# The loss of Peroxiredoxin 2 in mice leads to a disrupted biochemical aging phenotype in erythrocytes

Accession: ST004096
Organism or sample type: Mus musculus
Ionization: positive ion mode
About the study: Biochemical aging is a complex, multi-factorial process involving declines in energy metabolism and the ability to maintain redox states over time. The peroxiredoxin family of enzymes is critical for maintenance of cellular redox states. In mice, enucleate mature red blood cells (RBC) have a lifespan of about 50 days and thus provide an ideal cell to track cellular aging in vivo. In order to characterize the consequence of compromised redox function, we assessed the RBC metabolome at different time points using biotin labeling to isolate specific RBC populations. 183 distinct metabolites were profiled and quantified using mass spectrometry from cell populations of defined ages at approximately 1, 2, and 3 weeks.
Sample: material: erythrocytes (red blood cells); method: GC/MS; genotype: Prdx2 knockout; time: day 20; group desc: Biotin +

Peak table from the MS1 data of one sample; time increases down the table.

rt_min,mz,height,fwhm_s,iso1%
8.80,115.1,5.8e4,3,-
8.80,206.6,1.8e5,2,-
8.81,221.2,1.2e5,2,-
8.81,191.1,9.0e4,4,-
8.82,218.1,7.5e4,2,-
8.82,129.0,6.4e4,1,-
8.82,131.0,6.0e4,1,-
8.82,156.1,2.2e5,1,6
8.82,230.1,1.3e5,1,-
8.82,96.1,9.6e4,1,-
8.82,129.2,9.5e4,2,-
8.82,149.1,8.4e4,2,-
8.82,133.1,8.4e4,2,-
8.82,84.2,7.2e4,1,-
8.82,130.0,7.1e4,1,-
8.83,355.1,9.9e4,2,31
8.83,100.2,7.1e4,1,-
8.83,281.1,1.1e5,1,-
8.83,146.0,9.1e4,2,-
8.83,96.9,6.2e4,2,-
8.85,72.4,1.2e5,2,-
8.85,76.7,6.5e4,3,-
8.86,257.3,8.9e4,1,-
8.86,241.1,7.7e4,1,-
8.87,146.5,8.0e4,2,-
8.87,188.2,8.0e4,2,-
8.87,96.3,6.7e4,3,-
8.88,299.2,5.9e4,1,-
8.88,133.1,9.7e4,1,14
8.90,281.2,1.6e5,2,29
8.90,221.3,1.4e5,2,-
8.91,355.1,2.3e5,2,25
8.91,267.1,7.2e4,1,-
8.91,401.2,6.9e4,1,-
8.92,74.2,1.0e5,2,-
8.92,148.2,1.0e5,5,-
8.93,209.2,9.0e4,2,-
8.94,69.1,6.0e4,4,-
8.95,146.5,8.4e4,1,-
8.97,149.0,6.5e4,1,-
8.97,281.2,1.2e5,8,-
8.98,95.9,6.0e4,2,-
8.99,71.9,7.8e4,1,-
9.00,299.2,8.2e4,2,-
9.00,206.3,8.2e4,2,-
9.00,191.1,7.5e4,3,-
9.01,211.2,7.1e4,1,-
9.02,96.0,8.9e4,1,-
9.02,133.1,8.9e4,2,-
9.02,146.4,6.2e4,2,-
9.04,206.2,5.7e4,3,-
9.06,58.2,7.8e4,1,-
9.07,72.5,1.1e5,2,-
9.07,116.1,5.8e4,1,-
9.07,117.1,7.5e4,1,-
9.08,149.0,7.0e4,2,-
9.08,193.0,6.0e4,2,-
9.08,132.9,1.1e5,1,-
9.08,72.2,8.7e4,3,-
9.09,299.2,1.3e5,2,28
9.09,74.2,9.4e4,3,-
9.09,195.1,6.4e4,2,-
9.11,76.1,7.2e4,1,-
9.13,192.2,6.3e4,2,-
9.15,148.4,7.0e4,2,-
9.16,146.4,1.0e5,1,-
9.16,116.2,5.7e4,1,-
9.17,69.1,7.5e4,3,-
9.17,149.1,6.0e4,1,-
9.17,190.9,7.5e4,1,-
9.17,209.3,5.8e4,2,-
9.19,74.1,8.4e4,3,-
9.19,282.1,6.5e4,3,-
9.22,206.4,1.2e5,1,-
9.23,209.1,1.2e5,8,22
9.24,146.5,9.0e4,4,-
9.24,133.0,7.3e4,4,-
9.24,74.4,7.1e4,1,-
9.26,281.2,7.7e4,3,-
9.26,76.2,6.9e4,2,-
9.27,96.1,6.3e4,3,-
9.27,72.4,8.2e4,2,-
9.28,190.3,5.7e4,1,-
9.28,206.3,7.6e4,6,-
9.29,90.3,1.7e5,2,-
9.29,103.1,1.3e5,2,-
9.29,280.9,9.4e4,3,-
9.29,64.7,9.2e4,2,-
9.29,134.1,8.0e4,2,-
9.29,56.1,7.3e4,2,-
9.29,105.1,2.3e5,1,-
9.29,78.1,2.2e5,2,-
9.29,77.1,2.1e5,2,-
9.29,71.1,1.8e5,2,-
9.29,57.1,1.7e5,2,-
9.29,89.6,1.7e5,1,-
9.29,55.1,1.5e5,2,-
9.29,65.2,1.5e5,1,-
9.29,79.0,1.3e5,1,-
9.29,104.1,1.3e5,1,-
9.29,217.7,1.2e5,1,-
9.29,119.0,1.1e5,1,-
9.29,70.2,1.0e5,1,-
9.29,88.8,8.2e4,2,-
9.30,115.1,8.9e4,2,-
9.30,69.1,7.9e4,5,-
9.30,146.7,1.3e5,2,-
9.30,117.0,8.2e4,2,-
9.34,204.1,6.6e4,2,-
9.34,291.4,1.7e5,1,-
9.34,191.1,9.3e4,3,-
9.34,119.2,9.0e4,2,-
9.34,129.1,8.7e4,1,-
9.34,71.8,8.1e4,3,-
9.34,220.0,7.9e4,1,-
9.34,190.1,6.5e4,1,-
9.34,218.6,6.2e4,1,-
9.34,179.3,5.7e4,1,-
9.34,159.1,5.7e4,1,-
9.35,261.3,2.6e5,1,21
9.35,189.2,1.7e5,1,-
9.35,203.2,1.4e5,1,-
9.35,131.0,1.3e5,1,-
9.35,274.8,1.2e5,1,-
9.35,205.1,1.2e5,2,-
9.35,220.5,1.2e5,2,-
9.35,55.2,1.2e5,1,-
9.35,148.1,1.0e5,1,-
9.35,91.1,1.0e5,1,-
9.35,115.1,1.0e5,1,-
9.35,193.2,9.9e4,1,-
9.35,133.1,9.1e4,2,-
9.35,161.1,8.9e4,1,-
9.35,128.2,8.6e4,1,-
9.35,117.1,7.4e4,1,-
9.35,163.1,7.1e4,1,-
9.35,71.2,7.1e4,2,-
9.35,290.2,6.8e4,1,-
9.35,177.2,6.8e4,2,-
9.35,141.0,6.7e4,1,-
9.35,275.2,6.4e4,1,-
9.35,188.3,6.3e4,1,-
9.35,127.5,5.9e4,1,-
9.35,273.1,5.8e4,1,-
9.35,276.3,2.3e5,1,-
9.35,145.3,1.6e5,2,-
9.35,280.4,7.0e4,1,-
9.35,61.1,6.4e4,1,-
9.35,145.9,5.7e4,1,-
9.36,208.2,1.8e5,7,-
9.36,131.3,6.2e4,2,-
9.40,131.0,8.1e4,2,-
9.40,96.1,8.5e4,3,-
9.41,156.2,6.2e4,1,-
9.41,299.1,5.7e4,1,-
9.41,148.1,8.6e4,2,-
9.42,209.2,8.1e4,8,-
9.42,76.0,5.9e4,1,-
9.44,206.3,6.6e4,4,-
9.44,149.1,6.8e4,1,-
9.44,146.4,5.7e4,2,-
9.46,74.2,1.2e5,2,-
9.46,217.2,8.9e4,1,-
9.46,260.2,2.3e5,1,-
9.46,128.3,1.1e5,1,-
9.46,261.3,7.3e4,1,25
9.46,217.5,5.9e4,2,-
9.47,206.0,7.6e4,1,-
9.47,221.2,5.7e4,1,-
9.48,96.1,8.8e4,1,-
9.49,206.3,9.1e4,5,-
9.49,145.6,6.1e4,4,-
9.50,299.1,7.0e4,1,-
9.52,76.4,7.7e4,3,-
9.55,319.1,1.7e5,2,30
9.55,69.1,5.8e4,4,-
9.56,319.4,1.9e5,2,27
9.56,71.4,1.6e5,1,-
9.56,187.8,1.5e5,2,-
9.56,214.3,1.3e5,1,-
9.56,100.1,1.1e5,2,-
9.56,223.4,9.8e4,1,-
9.56,201.2,9.5e4,2,-
9.56,112.4,9.4e4,2,-
9.56,212.2,8.6e4,1,-
9.56,125.2,7.4e4,2,-
9.56,191.4,7.1e4,1,-
9.56,117.1,6.2e4,2,-
9.56,305.2,6.1e4,1,-
9.56,60.2,5.8e4,2,-
9.56,174.1,5.8e4,1,-
9.56,188.2,2.6e5,1,-
9.56,139.1,2.4e5,1,-
9.56,127.2,2.4e5,1,-
9.56,146.1,2.3e5,1,-
9.56,133.0,2.2e5,2,-
9.56,217.2,2.0e5,1,-
9.56,218.2,1.9e5,1,23
9.56,129.1,1.8e5,1,-
9.56,59.1,1.6e5,1,-
9.56,301.3,1.6e5,1,20
9.56,157.1,1.5e5,1,-
9.56,132.2,1.4e5,1,-
9.56,113.3,1.4e5,1,-
9.56,189.2,1.4e5,1,-
9.56,344.2,1.3e5,1,-
9.56,145.2,1.3e5,2,-
9.56,200.3,1.3e5,1,-
9.56,100.2,1.3e5,3,-
9.56,225.1,1.2e5,1,-
9.56,345.2,1.2e5,1,-
9.56,304.2,1.1e5,1,-
9.56,114.1,1.1e5,1,-
9.56,329.4,1.1e5,1,-
9.56,215.2,9.8e4,1,-
9.56,190.1,9.7e4,2,-
9.56,133.9,7.9e4,1,-
9.56,116.2,7.5e4,1,-
9.56,158.1,6.7e4,1,-
9.56,103.1,6.3e4,2,-
9.56,255.3,6.0e4,2,-
9.56,130.1,1.8e5,1,-
9.56,115.2,8.8e4,2,-
9.56,260.3,6.5e4,2,-
9.56,56.2,6.2e4,1,-
9.56,140.0,6.0e4,2,-
9.58,77.0,1.4e5,5,-
9.61,206.6,1.6e5,1,-
9.63,129.1,6.2e4,2,-
9.66,191.0,6.3e4,3,-
9.70,148.0,7.4e4,1,-
9.71,94.3,8.6e4,2,-
9.71,257.3,1.3e5,2,29
9.71,142.2,8.5e4,1,-
9.71,126.4,7.3e4,1,-
9.71,188.2,6.0e4,1,-
9.71,251.0,6.0e4,1,-
9.71,138.7,5.9e4,1,-
9.71,88.1,5.7e4,2,-
9.71,185.2,2.4e5,1,-
9.71,187.3,2.3e5,1,-
9.71,105.0,2.2e5,1,-
9.71,84.1,2.1e5,1,-
9.71,286.2,1.9e5,1,-
9.71,134.1,1.8e5,1,-
9.71,171.0,1.7e5,1,-
9.71,127.2,1.6e5,1,-
9.71,268.7,1.6e5,1,-
9.71,89.1,1.6e5,1,-
9.71,156.9,1.6e5,2,-
9.71,53.1,1.5e5,1,-
9.71,68.3,1.4e5,2,-
9.71,267.3,1.3e5,1,-
9.71,101.1,1.1e5,3,-
9.71,85.2,1.1e5,1,-
9.71,86.2,1.1e5,1,-
9.71,60.0,1.0e5,1,-
9.71,226.6,9.7e4,2,-
9.71,109.2,9.7e4,1,-
9.71,93.1,8.9e4,2,-
9.71,266.0,8.8e4,1,-
9.71,112.1,8.7e4,1,-
9.71,114.1,8.5e4,1,-
9.71,113.1,8.4e4,2,-
9.71,91.1,8.2e4,1,-
9.71,173.2,7.7e4,1,-
9.71,135.2,6.9e4,2,-
9.71,110.2,6.8e4,1,-
9.71,121.2,6.1e4,1,-
9.71,202.4,6.1e4,1,-
9.72,70.1,2.3e5,1,-
9.72,99.1,2.3e5,1,-
9.72,268.0,1.7e5,1,-
9.72,79.0,1.3e5,1,-
9.72,96.0,1.2e5,1,-
9.72,111.2,1.2e5,1,-
9.72,78.0,1.0e5,1,-
9.72,241.3,9.0e4,1,-
9.72,82.1,7.4e4,1,-
9.72,87.2,7.1e4,1,-
9.72,104.1,6.1e4,1,-
9.72,158.3,7.6e4,1,-
9.73,192.3,6.8e4,1,-
9.73,373.4,6.3e4,1,-
9.74,300.1,1.2e5,2,-
9.74,359.2,8.7e4,2,-
9.74,445.2,7.0e4,1,-
9.74,72.3,2.3e5,1,-
9.74,358.1,1.8e5,1,-
9.74,211.1,1.6e5,1,-
9.74,103.0,1.2e5,1,-
9.74,316.2,8.4e4,1,-
9.74,218.2,7.7e4,1,-
9.74,387.3,7.6e4,2,-
9.74,285.1,7.1e4,1,-
9.74,221.2,6.0e4,4,-
9.74,148.1,1.2e5,4,-
9.78,75.2,1.5e5,1,-
9.78,96.1,7.7e4,2,-
9.79,217.2,8.2e4,1,22
9.79,317.3,5.7e4,2,-
9.80,206.6,2.0e5,2,-
9.80,281.8,5.7e4,3,-
9.80,193.1,5.7e4,1,-
9.80,146.4,9.4e4,2,-
9.80,78.1,6.6e4,2,-
9.81,281.1,1.2e5,3,-
9.81,221.2,9.8e4,2,-
9.81,341.1,8.7e4,1,32
9.81,314.4,8.6e4,2,-
9.82,268.5,5.7e4,2,-
9.82,331.0,1.8e5,2,-
9.82,332.1,7.5e4,2,-
9.82,317.0,6.7e4,2,-
9.82,192.3,6.2e4,1,-
9.83,269.3,7.7e4,3,-
9.83,330.0,5.7e4,1,-
9.83,149.1,1.3e5,2,-
9.83,331.2,1.3e5,2,-
9.83,301.2,1.0e5,2,-
9.83,146.0,9.9e4,1,-
9.83,252.2,7.0e4,2,-
9.83,195.1,6.8e4,2,-
9.83,268.1,6.2e4,2,-
9.83,347.2,5.7e4,2,-
9.83,154.6,1.6e5,1,-
9.83,203.2,1.2e5,1,-
9.83,76.2,1.1e5,1,-
9.83,229.3,9.6e4,1,-
9.83,119.1,7.0e4,1,-
9.83,100.1,6.8e4,2,-
9.83,139.3,6.4e4,1,-
9.83,143.2,6.3e4,2,-
9.84,131.1,1.3e5,1,-
9.84,128.2,9.3e4,2,-
9.84,115.1,8.8e4,1,-
9.84,56.2,8.7e4,1,-
9.84,230.3,6.4e4,1,-
9.84,218.2,6.4e4,1,-
9.84,101.0,6.1e4,2,-
9.84,273.3,6.0e4,1,-
9.84,216.3,5.7e4,2,-
9.84,148.1,1.2e5,2,-
9.84,298.3,9.7e4,1,-
9.84,126.1,8.6e4,2,-
9.84,145.2,7.6e4,2,-
9.84,369.2,7.1e4,1,32
9.84,117.0,6.8e4,1,-
9.84,114.2,6.0e4,1,-
9.85,72.2,2.0e5,3,-
9.85,443.2,1.1e5,3,44
9.85,217.1,8.8e4,1,-
9.85,313.4,7.5e4,2,-
9.85,59.0,7.5e4,3,-
9.85,133.0,1.6e5,2,-
9.85,387.2,1.4e5,3,-
9.85,209.2,1.0e5,3,-
9.85,314.2,1.0e5,2,-
9.85,135.0,6.1e4,3,-
9.86,206.4,9.4e4,2,-
9.86,317.3,7.1e4,2,34
9.86,355.2,6.1e4,2,-
9.86,316.2,1.8e5,2,-
9.86,191.1,8.7e4,3,-
9.86,211.1,7.6e4,2,-
9.86,192.0,5.7e4,2,-
9.87,300.1,1.5e5,2,-
9.87,129.1,1.4e5,4,-
9.87,133.3,6.3e4,3,-
9.88,225.2,9.8e4,1,-
9.88,205.8,6.5e4,1,-
9.88,77.1,1.4e5,4,-
9.91,221.2,9.6e4,1,23
9.91,145.7,5.9e4,2,-
9.91,209.1,9.8e4,2,-
9.95,206.6,1.6e5,2,-
9.95,76.2,6.4e4,1,-
9.97,312.1,1.2e5,1,-
9.97,209.2,8.7e4,3,-
9.97,131.2,5.9e4,2,-
9.98,194.1,6.6e4,2,-
9.98,237.2,6.7e4,1,-
10.02,208.3,1.5e5,2,-
10.02,281.4,6.7e4,3,-
10.02,316.1,1.8e5,1,-
10.02,341.2,1.7e5,2,25
10.02,459.1,1.6e5,1,-
10.02,297.7,1.6e5,1,-
10.02,317.2,1.3e5,1,20
10.02,356.2,1.3e5,1,-
10.02,195.0,1.1e5,1,-
10.02,314.1,1.0e5,1,-
10.02,285.2,9.3e4,1,25
10.02,431.3,9.1e4,1,-
10.02,193.1,8.4e4,2,-
10.02,386.3,6.9e4,1,-
10.02,296.8,5.7e4,2,-
10.03,127.1,2.4e5,1,-
10.03,77.0,2.4e5,1,-
10.03,116.1,2.3e5,1,-
